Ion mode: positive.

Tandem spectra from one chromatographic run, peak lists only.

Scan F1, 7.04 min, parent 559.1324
msms <- data.frame(m_z = c(223.0612, 224.0662, 225.0454, 301.2108, 557.3850, 559.1321),
  y = c(7, 4, 5, 4, 5, 100))

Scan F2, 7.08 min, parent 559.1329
msms <- data.frame(m_z = c(557.2532, 559.1322),
  y = c(8, 100))

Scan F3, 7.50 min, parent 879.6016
msms <- data.frame(m_z = c(423.3059, 877.5793, 879.6013),
  y = c(1, 1, 100))

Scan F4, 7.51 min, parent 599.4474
msms <- data.frame(m_z = c(143.0366, 180.9818, 184.8868, 195.0000, 559.2479, 597.4328, 599.4485),
  y = c(3, 4, 4, 6, 4, 5, 100))

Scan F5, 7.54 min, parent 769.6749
msms <- data.frame(m_z = c(164.9863, 179.0009, 180.0042, 180.9826, 194.9973, 196.9755, 197.0120, 210.9920, 213.0087, 214.9857, 229.0020, 250.0810, 263.0969, 281.1060, 311.2960, 312.2987, 417.2693, 435.2844, 769.6740),
  y = c(14, 38, 7, 8, 23, 9, 17, 10, 10, 5, 7, 6, 8, 6, 59, 11, 8, 10, 100))

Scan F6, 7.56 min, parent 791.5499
msms <- data.frame(m_z = c(791.4267, 791.5495),
  y = c(1, 100))

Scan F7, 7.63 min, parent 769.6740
msms <- data.frame(m_z = c(164.9858, 179.0015, 180.9842, 181.9841, 182.9782, 194.9964, 195.9930, 197.0122, 198.9921, 199.0153, 210.9891, 213.0069, 214.9865, 229.0031, 283.0838, 355.2649, 357.2784, 435.2807, 449.2909, 769.6754),
  y = c(8, 34, 7, 6, 4, 21, 5, 14, 5, 6, 11, 6, 6, 11, 5, 4, 8, 9, 4, 100))

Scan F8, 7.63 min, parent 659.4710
msms <- data.frame(m_z = c(136.0630, 439.2047, 495.2726, 520.2650, 551.3415, 607.3750, 657.4792, 659.4715),
  y = c(2, 1, 1, 1, 2, 1, 1, 100))

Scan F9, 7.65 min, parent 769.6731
msms <- data.frame(m_z = c(135.1201, 164.9848, 179.0004, 180.0031, 180.9819, 184.8878, 194.9943, 196.9765, 197.0111, 198.9883, 210.9942, 213.0056, 214.9866, 229.0042, 235.1683, 249.0805, 321.2566, 339.2693, 347.1822, 357.2791, 358.2819, 369.3460, 409.3260, 429.3347, 435.2746, 449.2878, 450.2911, 769.6723),
  y = c(6, 6, 42, 7, 13, 5, 24, 10, 26, 5, 6, 13, 10, 10, 6, 10, 5, 9, 8, 100, 30, 5, 7, 6, 17, 8, 6, 88))

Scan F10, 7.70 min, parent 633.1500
msms <- data.frame(m_z = c(137.0582, 167.0557, 184.8859, 223.0647, 224.0642, 225.0564, 227.0445, 268.9960, 282.0545, 283.0527, 285.0100, 286.0088, 287.0102, 301.0620, 329.2445, 333.1185, 334.1232, 345.1122, 355.0679, 356.0717, 357.0660, 361.0243, 371.1005, 372.1022, 630.3986, 631.4351, 631.4871, 633.1492),
  y = c(1, 1, 1, 2, 2, 1, 1, 2, 1, 1, 1, 1, 1, 1, 2, 2, 1, 2, 4, 3, 5, 1, 1, 1, 1, 1, 2, 100))

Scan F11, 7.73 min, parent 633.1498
msms <- data.frame(m_z = c(184.8898, 223.0611, 225.0576, 284.8136, 287.0130, 333.1157, 357.0683, 633.1509),
  y = c(3, 3, 3, 3, 4, 3, 8, 100))

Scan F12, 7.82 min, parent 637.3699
msms <- data.frame(m_z = c(104.9926, 132.9869, 221.0075, 283.2598, 311.2968, 634.1544, 635.1429, 637.3681),
  y = c(3, 5, 5, 6, 7, 11, 14, 100))

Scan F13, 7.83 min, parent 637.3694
msms <- data.frame(m_z = c(104.9926, 132.9861, 283.2600, 311.2929, 312.3060, 371.0718, 461.3409, 599.4307, 634.1476, 634.4609, 635.1467, 635.3005, 635.4426, 637.3710),
  y = c(6, 4, 7, 8, 3, 5, 5, 3, 11, 4, 17, 4, 5, 100))

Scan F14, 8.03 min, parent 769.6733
msms <- data.frame(m_z = c(164.9865, 179.0008, 179.9985, 180.9811, 194.9958, 196.9777, 197.0113, 198.9918, 210.9913, 213.0051, 214.0155, 215.0069, 216.9230, 229.0009, 230.0026, 230.9989, 249.0795, 263.0997, 267.0885, 281.1047, 313.2717, 362.3054, 363.3140, 417.2632, 435.2760, 449.2967, 559.5219, 769.6733),
  y = c(6, 30, 3, 9, 16, 3, 16, 4, 6, 15, 3, 5, 3, 13, 3, 4, 7, 3, 8, 6, 10, 43, 6, 4, 9, 4, 4, 100))

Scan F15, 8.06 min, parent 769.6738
msms <- data.frame(m_z = c(164.9855, 179.0010, 180.0020, 180.9803, 182.9723, 194.9960, 195.9970, 196.9753, 197.0110, 198.0106, 199.0028, 210.9887, 213.0056, 214.9853, 215.0034, 217.0041, 229.0020, 230.0045, 249.0753, 267.0870, 283.0895, 313.2710, 362.3034, 363.3039, 417.2679, 435.2802, 449.2937, 769.6746),
  y = c(9, 41, 3, 11, 4, 18, 10, 7, 11, 4, 5, 10, 19, 4, 5, 3, 15, 4, 5, 3, 3, 4, 7, 4, 5, 11, 5, 100))

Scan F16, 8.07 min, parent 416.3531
msms <- data.frame(m_z = c(67.0541, 94.0647, 134.0983, 136.1105, 138.0571, 148.1140, 150.1290, 164.1444, 183.1214, 184.8906, 192.1729, 194.1176, 195.1204, 208.1397, 302.2833, 314.2859, 328.3014, 370.3452, 371.3461, 416.3526),
  y = c(6, 9, 5, 7, 25, 11, 7, 7, 7, 12, 5, 70, 8, 6, 6, 10, 5, 27, 10, 100))

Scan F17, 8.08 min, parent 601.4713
msms <- data.frame(m_z = c(163.1472, 181.0935, 195.0006, 197.0102, 598.4548, 599.4598, 601.4679),
  y = c(4, 5, 4, 8, 5, 13, 100))

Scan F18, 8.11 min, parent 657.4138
msms <- data.frame(m_z = c(95.0894, 347.1794, 460.3144, 519.2689, 527.4789, 619.4824, 657.4117),
  y = c(7, 7, 5, 5, 5, 16, 100))

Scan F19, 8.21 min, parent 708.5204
msms <- data.frame(m_z = c(145.1023, 149.1313, 159.1171, 161.1313, 199.1475, 201.1662, 209.1325, 213.1635, 215.1806, 227.1469, 227.1818, 241.1565, 245.1533, 259.1695, 279.2133, 309.2575, 310.2650, 319.2421, 337.2527, 338.2558, 355.2627, 356.2696, 412.2832, 413.2888, 414.3040, 430.2934, 431.2987, 708.5184),
  y = c(9, 8, 9, 8, 13, 15, 8, 6, 12, 14, 7, 7, 16, 11, 10, 100, 23, 10, 46, 13, 94, 29, 24, 14, 11, 49, 9, 6))

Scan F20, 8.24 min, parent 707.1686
msms <- data.frame(m_z = c(149.0460, 209.1350, 223.0634, 224.0656, 225.0626, 227.0383, 268.9966, 283.0492, 297.0837, 299.0677, 309.2569, 319.2381, 337.2516, 342.0250, 343.0166, 355.0687, 355.2650, 356.0727, 356.2670, 357.0731, 358.0719, 359.0275, 361.0267, 373.1013, 412.2820, 430.2906, 431.0885, 707.1689),
  y = c(1, 1, 3, 1, 1, 1, 1, 2, 1, 2, 5, 2, 4, 1, 1, 3, 5, 4, 2, 4, 3, 1, 2, 3, 2, 2, 2, 100))

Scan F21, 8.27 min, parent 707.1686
msms <- data.frame(m_z = c(73.0470, 223.0645, 224.0637, 225.0585, 226.0422, 268.9969, 281.0500, 283.0531, 285.0096, 287.0092, 299.0677, 300.0646, 301.0615, 309.2574, 337.2531, 341.0218, 343.0153, 355.0697, 356.0706, 357.0700, 358.0685, 359.0291, 361.0255, 371.1028, 373.1031, 431.0894, 705.5237, 707.1678),
  y = c(1, 3, 2, 3, 1, 1, 1, 2, 3, 1, 2, 2, 2, 1, 2, 1, 3, 6, 5, 6, 2, 2, 3, 1, 2, 2, 1, 100))

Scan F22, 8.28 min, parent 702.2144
msms <- data.frame(m_z = c(73.0480, 149.0427, 207.0362, 211.0274, 223.0662, 225.0430, 266.9985, 281.0511, 285.0101, 297.0824, 299.0630, 300.0682, 312.3012, 341.0198, 342.0181, 343.0067, 355.0702, 356.0692, 357.0678, 358.0667, 359.0298, 360.0277, 371.1025, 372.1049, 429.0872, 445.1230, 699.5981, 700.6005),
  y = c(9, 7, 13, 6, 39, 14, 18, 24, 13, 13, 29, 6, 8, 26, 9, 8, 100, 37, 25, 7, 23, 7, 16, 9, 18, 8, 9, 8))

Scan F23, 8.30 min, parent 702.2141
msms <- data.frame(m_z = c(73.0463, 149.0464, 179.0038, 193.0167, 194.9973, 210.9944, 211.0254, 213.0031, 223.0627, 266.9999, 281.0507, 285.0078, 297.0835, 299.0616, 300.0682, 306.2836, 341.0207, 342.0165, 355.0716, 356.0717, 357.0686, 359.0306, 371.0984, 372.1098, 429.0912, 431.0948, 699.6008, 700.6050),
  y = c(8, 10, 10, 5, 9, 6, 9, 6, 21, 13, 14, 21, 12, 23, 10, 6, 12, 9, 100, 28, 12, 22, 20, 6, 13, 5, 17, 12))

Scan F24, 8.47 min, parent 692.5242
msms <- data.frame(m_z = c(119.0866, 133.1012, 147.1144, 149.1313, 158.0807, 165.1255, 175.1470, 201.1628, 202.1645, 203.1768, 212.1280, 215.1792, 229.1549, 239.1808, 304.1969, 311.2954, 318.2045, 321.2578, 323.2570, 332.2257, 339.2714, 340.2707, 414.3018, 415.3026, 416.3069, 689.5302, 690.4459, 690.5458),
  y = c(7, 6, 8, 14, 11, 7, 15, 15, 8, 8, 8, 20, 12, 6, 5, 43, 7, 26, 6, 6, 35, 10, 100, 28, 7, 11, 6, 6))

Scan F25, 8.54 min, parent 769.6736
msms <- data.frame(m_z = c(164.9850, 166.9795, 179.0020, 180.0025, 180.9805, 194.9971, 195.9951, 196.9769, 197.0116, 198.9897, 210.9909, 213.0058, 214.9859, 229.0004, 229.9988, 247.0125, 249.0797, 263.0930, 265.0794, 267.0870, 268.0883, 281.1061, 417.2673, 435.2782, 436.2831, 449.2962, 465.2842, 769.6741),
  y = c(11, 2, 34, 4, 12, 19, 5, 6, 17, 5, 11, 13, 8, 10, 2, 2, 5, 5, 3, 3, 2, 6, 4, 8, 3, 3, 2, 100))

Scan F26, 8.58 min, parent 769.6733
msms <- data.frame(m_z = c(164.9862, 179.0007, 180.0018, 180.9815, 182.9964, 194.9956, 195.9959, 196.9748, 197.0123, 198.9875, 199.9911, 210.9914, 213.0061, 214.9865, 229.0021, 229.9991, 231.0000, 249.0753, 263.0927, 267.0896, 281.1059, 283.0840, 417.2697, 435.2792, 436.2813, 437.2772, 449.2908, 769.6734),
  y = c(6, 34, 5, 9, 3, 20, 3, 5, 18, 4, 2, 11, 13, 7, 17, 3, 2, 6, 2, 9, 5, 2, 3, 8, 3, 2, 3, 100))

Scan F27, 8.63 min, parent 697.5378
msms <- data.frame(m_z = c(123.0409, 158.0843, 159.1161, 178.9981, 193.0209, 194.9945, 197.0133, 209.0114, 211.0263, 213.0086, 215.1796, 299.0625, 311.2937, 312.2988, 321.2592, 323.2557, 337.2556, 355.0670, 412.2848, 414.3004, 415.2985, 625.4099, 694.4533, 695.5209, 697.5330),
  y = c(6, 7, 9, 5, 5, 9, 8, 5, 13, 7, 7, 5, 100, 27, 4, 16, 8, 5, 8, 11, 5, 4, 5, 13, 80))

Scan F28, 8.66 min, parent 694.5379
msms <- data.frame(m_z = c(158.0827, 159.1175, 161.1307, 175.1168, 175.1491, 189.1269, 189.1637, 201.1640, 215.1813, 217.1602, 229.1615, 229.1995, 239.1778, 243.1763, 252.1563, 311.2957, 312.3018, 318.2110, 320.2240, 321.2565, 322.2611, 332.2207, 339.2682, 340.2729, 414.3004, 415.3030, 416.3092, 691.5048),
  y = c(9, 5, 5, 4, 9, 4, 5, 11, 17, 5, 5, 5, 4, 5, 4, 54, 7, 6, 9, 18, 7, 4, 28, 12, 100, 29, 4, 7))

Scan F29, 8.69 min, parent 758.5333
msms <- data.frame(m_z = c(339.0879, 407.1877, 423.1927, 601.5029, 755.5114, 755.5593, 756.5222, 758.5308),
  y = c(6, 6, 5, 6, 8, 11, 27, 100))

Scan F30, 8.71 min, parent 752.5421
msms <- data.frame(m_z = c(190.9016, 345.1691, 347.1874, 470.2913, 581.4551, 677.5027, 693.5107, 734.5396, 749.5083, 752.5428),
  y = c(1, 4, 1, 2, 2, 2, 1, 3, 3, 100))

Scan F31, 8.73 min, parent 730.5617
msms <- data.frame(m_z = c(145.1017, 147.1197, 158.0835, 159.1179, 187.1086, 199.1474, 201.1624, 209.1337, 210.1424, 211.1453, 213.1649, 225.1668, 227.1421, 227.1818, 228.1494, 228.1822, 293.2318, 319.2441, 320.2477, 337.2535, 338.2560, 355.2633, 412.2856, 413.2905, 414.2880, 686.4399, 727.4660, 727.5349),
  y = c(5, 4, 17, 5, 3, 8, 3, 14, 3, 4, 8, 6, 19, 6, 6, 4, 4, 30, 6, 57, 10, 10, 100, 31, 5, 7, 3, 3))

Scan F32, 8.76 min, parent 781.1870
msms <- data.frame(m_z = c(223.0643, 224.0676, 225.0536, 266.9994, 281.0519, 282.0515, 283.0472, 285.0104, 287.0086, 299.0632, 300.0623, 301.0612, 341.0196, 342.0163, 343.0143, 355.0710, 356.0714, 357.0681, 358.0680, 359.0294, 360.0294, 361.0280, 371.0992, 372.1023, 373.0984, 430.0901, 431.0878, 781.1870),
  y = c(7, 3, 2, 3, 5, 3, 3, 4, 2, 5, 4, 3, 3, 2, 3, 14, 15, 13, 4, 3, 4, 4, 3, 3, 6, 3, 4, 100))

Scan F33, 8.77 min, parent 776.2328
msms <- data.frame(m_z = c(73.0472, 149.0452, 223.0634, 224.0646, 225.0431, 266.9977, 281.0515, 282.0510, 285.0093, 297.0834, 299.0632, 300.0634, 341.0196, 342.0189, 355.0708, 356.0705, 357.0661, 359.0283, 360.0288, 361.0279, 371.1003, 372.1024, 373.0950, 415.0368, 429.0904, 430.0897, 431.0868, 445.1205),
  y = c(6, 7, 35, 6, 10, 12, 25, 8, 17, 11, 31, 14, 20, 7, 100, 36, 18, 27, 9, 6, 33, 10, 6, 6, 19, 10, 8, 10))

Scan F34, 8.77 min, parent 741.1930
msms <- data.frame(m_z = c(73.0475, 147.0660, 149.0453, 167.0544, 207.0321, 221.0839, 225.0433, 239.0949, 281.0510, 282.0510, 283.0495, 285.0102, 299.0624, 300.0628, 301.0591, 326.9666, 341.0188, 342.0177, 343.0183, 344.9767, 355.0701, 356.0729, 359.0301, 360.0293, 415.0365, 416.0356, 417.0347, 429.0909),
  y = c(11, 30, 35, 17, 16, 28, 25, 26, 78, 23, 9, 10, 100, 25, 14, 11, 42, 12, 8, 14, 27, 7, 50, 14, 38, 16, 7, 11))

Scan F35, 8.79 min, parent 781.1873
msms <- data.frame(m_z = c(223.0638, 224.0645, 225.0430, 267.0011, 281.0519, 282.0517, 283.0503, 285.0105, 287.0079, 299.0632, 300.0659, 301.0596, 341.0170, 342.0183, 343.0155, 355.0684, 356.0703, 357.0676, 358.0704, 359.0296, 360.0288, 361.0252, 371.0996, 372.1019, 373.1004, 429.0918, 431.0837, 781.1859),
  y = c(9, 3, 4, 3, 5, 3, 3, 5, 3, 7, 3, 5, 4, 4, 3, 17, 13, 14, 4, 6, 5, 7, 3, 3, 5, 3, 4, 100))

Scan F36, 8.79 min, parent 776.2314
msms <- data.frame(m_z = c(147.0693, 149.0445, 223.0643, 224.0648, 225.0439, 267.0000, 281.0501, 282.0521, 285.0121, 297.0860, 299.0629, 300.0637, 341.0182, 342.0176, 343.0180, 355.0711, 356.0706, 357.0682, 359.0294, 360.0289, 361.0288, 371.1005, 372.1023, 415.0380, 429.0912, 430.0914, 445.1230, 772.6758),
  y = c(6, 13, 38, 7, 13, 14, 26, 6, 11, 15, 36, 11, 29, 8, 8, 100, 30, 20, 26, 13, 8, 37, 11, 6, 22, 6, 10, 9))

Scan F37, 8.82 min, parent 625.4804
msms <- data.frame(m_z = c(393.9703, 413.9775, 415.9717, 455.9883, 475.9948, 477.9902, 540.0060, 541.0104, 558.0158, 622.0285, 623.0319),
  y = c(3, 2, 2, 3, 3, 5, 13, 2, 5, 100, 27))

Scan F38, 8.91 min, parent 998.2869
msms <- data.frame(m_z = c(149.0437, 223.0628, 239.0942, 281.0510, 282.0510, 285.0081, 286.0088, 297.0826, 299.0623, 341.0207, 342.0155, 355.0700, 356.0705, 357.0659, 359.0290, 360.0320, 371.1004, 372.1027, 373.0940, 415.0359, 429.0881, 430.0888, 431.0899, 445.1160, 446.1211, 447.1168, 503.1085, 504.1092),
  y = c(6, 19, 6, 16, 12, 16, 5, 8, 25, 11, 8, 100, 34, 26, 32, 7, 66, 13, 14, 6, 47, 20, 8, 17, 8, 7, 6, 5))

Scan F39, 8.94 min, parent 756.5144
msms <- data.frame(m_z = c(182.0542, 195.0637, 214.0432, 323.0869, 341.1041, 347.1825, 348.1867, 414.3026, 425.2096, 435.2775, 458.2673, 476.2751, 477.2759, 641.5079, 753.4751, 753.5557, 756.5153),
  y = c(2, 2, 1, 2, 2, 7, 2, 2, 2, 2, 1, 12, 5, 3, 1, 2, 100))

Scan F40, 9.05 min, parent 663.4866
msms <- data.frame(m_z = c(128.0314, 165.1307, 311.2931, 334.2385, 359.0233, 383.1402, 385.1742, 403.2593, 421.2640, 422.2756, 439.2072, 493.3561, 495.2632, 496.2667, 551.3265, 552.3442, 576.4703, 577.4645, 578.4603, 607.3963, 608.3890, 645.4847, 646.4953, 660.5555, 663.4907),
  y = c(5, 2, 7, 4, 2, 2, 2, 2, 12, 2, 6, 2, 11, 3, 8, 2, 8, 6, 2, 5, 3, 3, 2, 2, 100))

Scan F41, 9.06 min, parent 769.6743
msms <- data.frame(m_z = c(164.9848, 179.0016, 180.0019, 180.9815, 194.9964, 195.9996, 196.9768, 197.0109, 198.0112, 198.9908, 210.9906, 213.0058, 214.9924, 229.0008, 229.9982, 247.0144, 249.0785, 263.0974, 267.0906, 281.1063, 282.1058, 283.0828, 417.2629, 435.2788, 436.2825, 449.2895, 450.2968, 769.6733),
  y = c(8, 27, 6, 9, 21, 2, 3, 13, 4, 3, 7, 12, 4, 13, 2, 4, 3, 4, 3, 5, 2, 3, 4, 9, 2, 3, 2, 100))

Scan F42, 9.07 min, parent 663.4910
msms <- data.frame(m_z = c(128.0325, 295.1517, 311.3001, 334.2400, 421.2679, 422.2721, 439.2004, 440.2096, 495.2675, 496.2635, 497.2710, 530.4587, 551.3279, 552.3312, 576.4583, 577.4645, 607.4025, 626.4173, 645.4780, 663.4888),
  y = c(4, 3, 5, 3, 10, 4, 13, 5, 14, 6, 3, 3, 14, 4, 9, 4, 5, 3, 4, 100))

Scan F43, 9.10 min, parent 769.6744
msms <- data.frame(m_z = c(164.9866, 179.0015, 180.0021, 180.9801, 182.9792, 182.9957, 194.9953, 195.9939, 197.0115, 198.0118, 198.9905, 199.9938, 210.9911, 213.0072, 214.0052, 214.9858, 229.0030, 230.0001, 249.0815, 267.0924, 281.1052, 282.1080, 283.0919, 418.2657, 435.2764, 436.2825, 449.2986, 769.6724),
  y = c(8, 35, 10, 9, 2, 2, 18, 2, 15, 2, 7, 2, 6, 9, 2, 8, 16, 4, 4, 5, 6, 3, 3, 2, 6, 3, 4, 100))

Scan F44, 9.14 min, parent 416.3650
msms <- data.frame(m_z = c(107.0486, 123.0764, 147.1181, 150.0674, 151.0751, 152.0804, 164.0822, 177.0914, 178.0930, 191.1062, 192.1106, 205.1217, 321.2637, 373.3081, 416.3646),
  y = c(2, 3, 2, 24, 100, 16, 3, 6, 3, 24, 4, 3, 2, 2, 33))

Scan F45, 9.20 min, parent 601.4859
msms <- data.frame(m_z = c(164.9843, 165.9827, 166.9833, 179.0017, 180.0016, 180.9814, 181.9763, 194.9953, 195.9949, 197.0138, 198.9911, 210.9926, 213.0050, 214.0048, 214.9880, 229.0021, 230.0013, 231.0149, 247.0157, 249.0827, 267.0904, 281.1070, 283.0852, 435.2786, 455.9987, 586.4907, 599.5181, 601.4833),
  y = c(22, 8, 6, 68, 7, 14, 5, 38, 12, 17, 7, 15, 16, 7, 6, 26, 6, 6, 7, 25, 23, 19, 7, 12, 7, 6, 7, 100))

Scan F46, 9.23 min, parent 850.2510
msms <- data.frame(m_z = c(149.0448, 167.0546, 221.0836, 223.0643, 225.0426, 266.9998, 281.0507, 282.0532, 285.0096, 297.0830, 299.0636, 300.0627, 301.0591, 341.0168, 355.0710, 356.0703, 357.0685, 358.0655, 359.0291, 360.0303, 361.0272, 371.1010, 372.1018, 373.0976, 429.0874, 430.0883, 431.0858, 445.1202),
  y = c(5, 4, 4, 24, 4, 7, 16, 5, 11, 6, 21, 7, 4, 15, 100, 38, 17, 7, 23, 8, 6, 42, 12, 6, 21, 10, 6, 12))

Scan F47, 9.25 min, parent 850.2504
msms <- data.frame(m_z = c(149.0454, 223.0635, 225.0457, 266.9988, 281.0518, 282.0544, 285.0091, 297.0827, 299.0626, 300.0628, 341.0183, 342.0170, 343.0143, 355.0704, 356.0702, 357.0676, 358.0685, 359.0307, 360.0297, 371.1009, 372.1010, 373.0992, 415.0395, 429.0885, 430.0893, 431.0870, 445.1216, 446.1202),
  y = c(6, 17, 5, 9, 17, 4, 15, 6, 22, 7, 17, 4, 5, 100, 28, 16, 5, 24, 6, 32, 10, 7, 5, 22, 8, 6, 9, 5))

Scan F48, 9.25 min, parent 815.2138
msms <- data.frame(m_z = c(73.0467, 147.0652, 149.0454, 167.0561, 221.0852, 222.0854, 225.0424, 239.0952, 267.0002, 281.0516, 285.0076, 299.0611, 300.0638, 301.0621, 341.0172, 342.0164, 344.9757, 355.0691, 356.0699, 357.0664, 359.0294, 360.0300, 400.9814, 415.0375, 416.0330, 417.0366, 429.0915, 771.6699),
  y = c(7, 15, 21, 7, 36, 8, 14, 29, 14, 43, 26, 40, 12, 11, 10, 13, 6, 100, 32, 18, 19, 6, 11, 12, 7, 7, 8, 8))

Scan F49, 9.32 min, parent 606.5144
msms <- data.frame(m_z = c(81.0724, 109.1001, 137.1344, 165.0930, 165.1658, 166.9829, 179.0003, 179.9986, 180.9977, 196.9959, 199.0121, 201.9896, 213.0109, 239.0938, 269.0983, 280.2690, 282.2811, 310.3076, 321.2372, 323.2568, 324.2577, 327.3297, 603.4052, 603.4405, 603.4917, 603.5445, 604.4982, 606.5144),
  y = c(4, 10, 5, 9, 4, 4, 5, 5, 8, 5, 6, 5, 4, 4, 4, 4, 6, 10, 8, 90, 14, 6, 5, 4, 29, 4, 15, 100))

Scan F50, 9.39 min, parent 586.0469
msms <- data.frame(m_z = c(83.0883, 123.0400, 233.1358, 264.2687, 267.1318, 352.9409, 393.9659, 411.9754, 413.9778, 455.9820, 475.9918, 558.0179, 559.0192, 586.0527),
  y = c(7, 7, 5, 10, 5, 6, 7, 5, 8, 8, 21, 100, 15, 34))

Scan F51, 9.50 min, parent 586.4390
msms <- data.frame(m_z = c(147.1144, 282.1610, 302.2455, 306.1244, 331.9532, 362.1882, 363.1942, 393.9656, 413.9758, 418.2504, 419.2551, 420.2509, 427.2530, 428.2575, 429.2502, 455.9805, 474.3138, 475.3154, 475.9966, 476.3214, 478.9932, 495.9946, 530.3775, 531.3781, 558.0153, 559.0151, 586.4377),
  y = c(2, 2, 2, 5, 3, 16, 3, 3, 3, 47, 9, 3, 11, 5, 2, 4, 100, 29, 7, 4, 2, 2, 48, 11, 42, 7, 15))
